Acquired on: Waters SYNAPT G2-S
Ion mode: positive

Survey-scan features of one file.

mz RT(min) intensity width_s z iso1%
613.175 15.35 1.0e3 6 - -
801.237 15.35 3.9e2 7 - -
326.965 15.37 5.2e2 18 - -
258.278 15.37 3.9e2 14 - -
341.018 15.42 7.1e2 7 - -
688.189 15.49 7.1e2 7 - -
282.047 15.49 3.7e2 10 - -
705.130 15.50 7.4e2 53 - -
707.130 15.52 4.2e2 8 1 45
502.498 15.52 3.8e2 14 - -
763.216 15.54 7.1e2 11 - -
835.240 15.57 1.7e3 9 - -
356.070 15.57 7.5e2 145 - -
522.594 15.57 4.4e2 20 - -
516.537 15.59 4.7e2 15 - -
689.196 15.62 5.1e2 7 - -
297.143 15.62 5.1e2 6 - -
416.039 15.67 4.4e2 8 - -
376.357 15.67 4.0e2 19 - -
194.154 15.69 5.7e2 9 - -
401.216 15.74 5.0e2 54 - -
423.197 15.75 6.6e2 66 - -
357.066 15.77 5.1e2 23 - -
707.124 15.77 4.4e2 15 - -
780.149 15.84 7.2e2 22 - -
402.408 15.89 4.9e2 49 - -
689.203 15.90 5.0e2 8 - -
124.087 15.90 4.7e2 45 - -
781.137 15.92 4.5e2 9 - -
282.048 15.95 4.7e2 7 - -
439.176 15.95 4.6e2 10 - -
688.197 15.97 1.6e3 73 - -
326.379 15.97 5.5e2 9 - -
530.527 15.97 3.8e2 20 - -
781.146 15.99 5.2e2 7 1 70
207.032 15.99 4.3e2 7 - -
837.228 16.01 4.4e2 9 - -
182.190 16.02 4.1e2 37 - -
799.243 16.07 5.3e2 20 - -
707.135 16.13 4.5e2 5 - -
571.597 16.15 3.9e2 5 - -
389.395 16.21 3.8e2 19 - -
418.242 16.22 3.9e2 9 - -
780.156 16.24 4.2e2 8 - -
503.106 16.28 5.4e2 24 - -
326.965 16.29 4.3e2 24 - -
169.133 16.31 7.1e2 10 - -
423.197 16.36 6.2e2 46 - -
539.160 16.42 3.8e2 21 - -
357.068 16.42 3.7e2 20 - -
269.305 16.44 5.8e2 8 - -
522.595 16.44 5.7e2 18 1 27
614.179 16.44 5.7e2 62 - -
281.088 16.44 4.0e2 8 - -
388.392 16.48 1.3e3 102 1 36
530.527 16.48 5.1e2 16 - -
762.216 16.51 1.6e3 103 1 41
537.164 16.51 1.2e3 54 - -
226.180 16.51 5.7e2 40 - -
182.190 16.51 4.9e2 20 - -
570.598 16.51 4.7e2 8 - -
230.248 16.54 8.1e2 61 - -
528.512 16.54 5.6e2 30 - -
474.466 16.56 4.9e2 12 - -
375.097 16.56 3.8e2 19 - -
258.278 16.58 5.6e2 26 - -
460.478 16.58 4.7e2 22 - -
487.505 16.60 1.7e3 94 1 28
633.109 16.60 4.5e2 6 1 26
240.231 16.60 3.8e2 26 - -
208.169 16.61 1.5e3 145 1 18
762.217 16.61 1.3e3 30 1 41
422.473 16.61 4.7e2 4 - -
142.035 16.61 3.7e2 17 - -
538.163 16.63 7.2e2 25 1 32
516.539 16.63 6.9e2 31 - -
402.410 16.63 6.1e2 24 1 31
707.119 16.63 5.2e2 8 - -
614.190 16.63 4.3e2 10 - -
130.159 16.65 9.5e2 21 - -
326.377 16.65 9.0e2 165 - -
689.197 16.65 5.4e2 31 - -
285.334 16.66 9.7e2 54 - -
281.090 16.66 5.1e2 27 - -
124.087 16.71 6.3e2 74 - -
836.245 16.74 6.9e2 9 - -
799.236 16.76 5.5e2 11 - -
357.066 16.78 4.1e2 25 - -
781.153 16.83 6.5e2 8 - -
614.181 16.88 6.6e2 6 - -
782.140 16.92 4.4e2 7 - -
366.407 16.92 4.1e2 9 - -
212.237 16.98 5.3e2 39 - -
194.154 17.00 4.4e2 52 - -
282.052 17.01 4.8e2 15 - -
800.243 17.03 8.6e2 12 - -
780.158 17.05 6.6e2 12 - -
209.155 17.10 4.2e2 18 - -
538.161 17.12 6.8e2 74 - -
516.539 17.13 5.5e2 22 - -
416.034 17.23 3.9e2 16 - -
181.170 17.25 3.9e2 47 - -
761.221 17.33 1.5e3 5 - -
779.138 17.37 5.2e2 7 - -
114.894 17.37 4.2e2 22 - -
802.245 17.42 6.4e2 51 - -
111.092 17.45 4.3e2 29 - -
632.113 17.57 6.1e2 29 - -
176.875 17.58 1.7e3 59 - -
488.508 17.58 4.0e2 7 - -
799.245 17.60 1.8e3 13 - -
801.245 17.60 1.1e3 76 - -
139.915 17.60 5.3e2 16 - -
570.595 17.62 4.8e2 25 1 48
279.093 17.65 8.6e2 21 - -
780.157 17.69 7.5e2 9 - -
160.901 17.74 6.1e2 60 - -
538.157 17.74 4.8e2 11 - -
614.184 17.77 6.3e2 9 - -
178.873 17.77 4.9e2 33 - -
802.256 17.82 4.9e2 10 - -
631.111 17.97 8.8e2 90 - -
633.109 17.97 5.0e2 18 1 56
632.115 18.05 4.8e2 33 - -
782.137 18.16 5.4e2 7 - -
503.105 18.19 3.8e2 7 - -
707.128 18.22 1.4e3 66 - -
614.176 18.24 4.9e2 13 - -
781.147 18.30 1.9e3 59 - -
780.146 18.30 1.7e3 18 - -
706.130 18.30 1.6e3 68 - -
269.303 18.30 6.8e2 46 - -
114.893 18.30 4.9e2 26 - -
258.279 18.30 3.7e2 9 - -
125.025 18.34 1.5e3 113 - -
285.334 18.34 7.6e2 87 - -
366.408 18.34 3.8e2 23 - -
112.896 18.36 8.8e2 110 - -
708.128 18.36 6.5e2 31 - -
143.040 18.36 5.1e2 29 - -
266.035 18.37 4.0e2 17 - -
144.032 18.39 1.1e3 86 - -
158.012 18.39 8.8e2 22 - -
129.139 18.39 3.9e2 26 - -
780.150 18.42 1.6e3 56 - -
227.007 18.42 8.9e2 42 - -
836.236 18.42 5.3e2 27 - -
528.510 18.44 4.1e2 19 - -
226.010 18.46 1.0e3 27 - -
782.147 18.46 7.7e2 21 - -
762.218 18.46 6.6e2 12 - -
284.045 18.46 6.2e2 21 - -
522.595 18.46 5.3e2 13 - -
286.042 18.46 4.2e2 27 - -
422.471 18.46 4.2e2 19 - -
439.171 18.48 9.1e2 55 - -
538.166 18.48 5.4e2 23 - -
709.127 18.48 4.2e2 24 - -
335.340 18.49 4.6e2 14 - -
783.148 18.53 5.4e2 26 - -
136.940 18.53 5.3e2 25 - -
376.930 18.53 3.7e2 31 - -
551.625 18.54 7.5e2 12 - -
538.159 18.59 5.8e2 15 - -
322.992 18.61 4.9e2 11 - -
341.017 18.71 4.4e2 20 - -
688.198 18.73 6.4e2 59 1 45
212.238 18.73 4.2e2 13 - -
834.242 18.74 1.7e3 11 - -
278.952 18.74 9.3e2 44 - -
420.965 18.74 4.7e2 7 - -
762.212 18.80 6.9e2 7 - -
360.956 18.81 4.0e2 11 - -
126.022 18.84 1.3e3 105 - -
285.042 18.91 7.3e2 43 - -
194.154 18.91 4.2e2 24 - -
269.304 18.94 4.4e2 6 - -
241.988 18.96 1.1e3 100 - -
341.019 18.98 4.0e2 8 - -
688.204 19.00 6.5e2 6 - -
415.035 19.00 5.4e2 37 - -
436.943 19.01 4.1e2 11 - -
401.215 19.01 4.1e2 13 - -
101.008 19.03 9.3e2 71 - -
801.254 19.05 5.6e2 10 - -
145.028 19.06 5.3e2 49 - -
262.979 19.06 4.2e2 14 - -
762.218 19.08 6.9e2 21 - -
382.998 19.11 4.1e2 20 - -
836.248 19.11 3.8e2 10 - -
266.035 19.14 4.4e2 14 - -
341.017 19.16 5.6e2 18 - -
227.007 19.18 7.3e2 40 - -
284.046 19.18 4.4e2 36 - -
613.185 19.21 5.9e2 8 - -
570.597 19.21 4.6e2 25 - -
460.476 19.23 4.0e2 61 - -
488.509 19.23 3.9e2 16 - -
101.019 19.25 4.0e2 6 - -
322.988 19.28 8.2e2 28 - -
398.975 19.30 4.6e2 14 - -
326.380 19.30 4.5e2 21 - -
208.169 19.33 1.1e3 113 - -
762.223 19.41 6.1e2 12 - -
835.248 19.43 6.5e2 4 - -
516.540 19.43 6.0e2 22 - -
528.512 19.43 4.6e2 17 - -
631.109 19.43 4.1e2 27 1 35
420.965 19.43 3.9e2 54 - -
402.408 19.45 5.1e2 32 - -
537.167 19.46 5.1e2 28 - -
356.068 19.48 4.8e2 15 - -
307.012 19.50 4.4e2 17 - -
341.018 19.55 3.9e2 14 - -
706.136 19.58 6.4e2 9 - -
836.226 19.60 4.5e2 7 - -
301.020 19.60 3.7e2 24 - -
799.235 19.65 7.4e2 14 - -
242.985 19.66 9.1e2 92 - -
104.992 19.66 3.9e2 12 - -
415.035 19.68 6.0e2 43 - -
194.153 19.72 4.1e2 14 - -
708.128 19.73 5.2e2 7 - -
262.979 19.73 5.0e2 23 - -
460.480 19.73 4.2e2 9 - -
356.070 19.75 4.1e2 41 - -
528.511 19.78 4.8e2 14 - -
285.044 19.80 4.9e2 15 - -
360.953 19.80 4.8e2 6 - -
530.527 19.82 4.2e2 21 - -
214.953 19.84 4.2e2 7 - -
198.976 19.84 3.9e2 26 - -
705.124 19.85 1.0e3 10 - -
706.134 19.85 7.6e2 14 1 49
143.038 19.85 5.3e2 32 - -
278.952 19.87 5.0e2 27 - -
102.968 19.87 4.2e2 41 - -
104.992 19.87 4.1e2 18 - -
801.253 19.89 4.7e2 8 - -
158.012 19.92 1.1e3 60 - -
688.198 19.92 8.6e2 12 - -
762.217 19.92 6.8e2 44 - -
551.629 19.93 8.6e2 93 - -
360.957 19.97 4.7e2 16 - -
363.373 19.97 3.7e2 33 - -
800.257 20.04 6.4e2 6 - -
338.966 20.07 7.1e2 59 - -
389.396 20.07 4.5e2 14 - -
688.188 20.09 4.6e2 6 - -
436.943 20.09 4.2e2 24 - -
260.957 20.10 3.7e2 14 - -
762.207 20.12 4.4e2 14 - -
802.244 20.14 4.3e2 20 - -
171.097 20.18 6.6e2 13 - -
800.246 20.22 1.2e3 52 - -
187.075 20.24 3.8e2 15 - -
836.235 20.29 6.4e2 57 - -
538.159 20.29 3.9e2 23 - -
159.008 20.30 1.3e3 210 - -
279.092 20.34 9.1e2 37 1 17
144.032 20.41 5.2e2 29 - -
262.980 20.49 5.4e2 29 - -
762.224 20.49 4.4e2 11 - -
257.967 20.50 4.5e2 29 - -
762.208 20.57 4.9e2 9 - -
422.471 20.57 4.3e2 15 - -
169.132 20.61 4.0e2 17 - -
835.227 20.72 9.5e2 11 - -
322.989 20.72 6.8e2 12 - -
836.243 20.72 4.7e2 9 1 69
781.137 20.72 4.1e2 13 - -
171.098 20.74 3.9e2 13 - -
708.122 20.81 3.7e2 20 - -
762.215 20.82 7.9e2 19 - -
415.035 20.82 5.1e2 19 - -
402.405 20.89 4.7e2 17 - -
472.451 20.91 3.8e2 11 - -
460.477 20.93 4.2e2 11 - -
781.146 20.96 9.9e2 48 - -
687.188 20.99 4.1e2 9 - -
341.017 21.01 4.7e2 23 - -
706.131 21.02 8.5e2 21 - -
242.988 21.08 3.8e2 4 - -
762.225 21.13 5.9e2 22 - -
241.991 21.13 4.8e2 10 - -
436.942 21.13 4.4e2 15 - -
356.072 21.14 4.0e2 12 - -
262.980 21.16 4.1e2 16 - -
278.954 21.18 5.3e2 20 - -
322.989 21.20 4.1e2 16 - -
537.164 21.26 5.8e2 31 - -
258.278 21.26 4.5e2 15 - -
707.128 21.34 8.6e2 39 - -
538.162 21.36 4.4e2 36 - -
782.149 21.40 4.8e2 41 - -
705.120 21.40 3.9e2 7 - -
551.631 21.46 8.7e2 52 - -
187.074 21.46 4.0e2 9 - -
706.122 21.48 4.3e2 5 - -
836.241 21.50 5.2e2 12 - -
360.956 21.53 3.9e2 9 - -
762.222 21.54 6.2e2 11 - -
785.230 21.54 4.6e2 32 - -
801.255 21.56 5.1e2 4 - -
285.334 21.60 6.9e2 42 - -
570.593 21.60 5.2e2 11 - -
835.238 21.61 1.3e3 63 - -
800.255 21.61 9.2e2 5 - -
762.216 21.65 7.4e2 32 - -
688.198 21.65 7.3e2 25 - -
799.257 21.66 6.0e2 9 - -
708.134 21.70 3.7e2 18 - -
415.035 21.72 5.1e2 13 - -
341.017 21.72 4.4e2 31 - -
801.241 21.83 9.0e2 21 - -
422.470 21.86 4.2e2 4 - -
551.622 21.92 5.5e2 9 - -
516.538 22.00 5.3e2 8 - -
781.148 22.04 1.0e3 142 - -
836.232 22.08 5.4e2 20 - -
124.087 22.08 4.5e2 22 - -
570.593 22.08 3.9e2 15 - -
706.138 22.10 7.3e2 12 - -
402.408 22.12 5.0e2 16 1 30
285.336 22.17 5.4e2 24 - -
801.245 22.20 9.8e2 48 - -
389.396 22.27 4.1e2 24 1 20
706.120 22.29 3.9e2 8 - -
570.597 22.35 4.2e2 16 - -
538.162 22.39 4.0e2 47 - -
762.217 22.40 6.8e2 16 - -
802.245 22.42 5.5e2 47 - -
781.156 22.42 5.3e2 11 - -
460.476 22.42 3.9e2 10 - -
360.959 22.44 3.7e2 32 - -
631.117 22.45 3.7e2 4 - -
326.378 22.47 7.7e2 80 1 34
528.512 22.51 3.8e2 9 - -
415.035 22.52 4.7e2 15 - -
537.165 22.64 5.7e2 23 - -
782.148 22.71 5.2e2 45 - -
613.181 22.72 6.8e2 46 - -
338.968 22.76 4.5e2 14 - -
708.127 22.77 4.1e2 12 - -
516.540 22.83 5.6e2 56 - -
782.156 22.83 4.2e2 10 - -
551.634 22.87 6.5e2 10 - -
836.230 22.89 3.9e2 12 1 81
423.197 22.92 4.3e2 14 - -
422.469 22.92 3.8e2 9 - -
522.597 23.01 4.2e2 8 - -
212.237 23.03 4.8e2 14 - -
801.249 23.08 8.4e2 19 - -
707.120 23.08 4.0e2 6 - -
536.168 23.09 7.3e2 8 - -
762.217 23.09 6.3e2 25 - -
538.165 23.14 4.7e2 24 - -
176.875 23.16 3.8e2 75 - -
780.151 23.21 1.1e3 16 - -
460.477 23.21 4.6e2 8 - -
139.915 23.21 3.8e2 24 - -
802.248 23.28 5.3e2 18 - -
389.397 23.28 4.5e2 19 - -
570.596 23.28 4.2e2 21 - -
269.305 23.29 5.1e2 8 - -
376.932 23.31 3.8e2 5 - -
762.226 23.35 6.0e2 9 - -
779.152 23.48 1.2e3 13 - -
835.244 23.49 8.2e2 6 - -
613.173 23.51 4.1e2 9 - -
708.129 23.55 5.4e2 12 - -
389.397 23.60 3.8e2 23 - -
326.378 23.68 6.1e2 17 - -
613.182 23.75 7.0e2 31 - -
124.087 23.75 4.8e2 28 - -
516.544 23.78 3.7e2 12 - -
423.197 23.81 3.8e2 32 - -
401.217 23.83 5.1e2 19 - -
422.472 23.83 4.0e2 19 - -
212.238 23.85 3.9e2 17 - -
780.138 23.88 4.2e2 8 - -
262.980 23.88 4.0e2 104 - -
356.071 23.90 4.1e2 11 - -
836.238 23.92 6.3e2 82 - -
706.134 23.95 7.4e2 17 - -
688.198 23.95 6.1e2 22 - -
835.247 24.05 6.2e2 13 - -
688.204 24.08 6.0e2 5 - -
269.303 24.12 7.1e2 43 - -
226.180 24.23 3.8e2 16 - -
194.154 24.28 4.4e2 21 - -
551.630 24.32 1.1e3 36 - -
762.211 24.33 5.8e2 16 - -
158.013 24.35 4.9e2 26 - -
706.120 24.37 4.0e2 7 - -
258.278 24.39 4.2e2 10 - -
401.216 24.39 4.1e2 50 - -
285.335 24.40 4.9e2 15 - -
326.378 24.48 7.2e2 37 1 17
538.163 24.50 6.1e2 7 - -
418.244 24.52 3.8e2 11 - -
688.196 24.60 6.5e2 11 - -
781.146 24.67 8.6e2 44 - -
802.246 24.67 5.0e2 21 - -
613.186 24.69 5.5e2 24 - -
782.157 24.84 4.0e2 9 - -
570.600 24.91 3.8e2 4 - -
537.168 24.92 4.1e2 8 - -
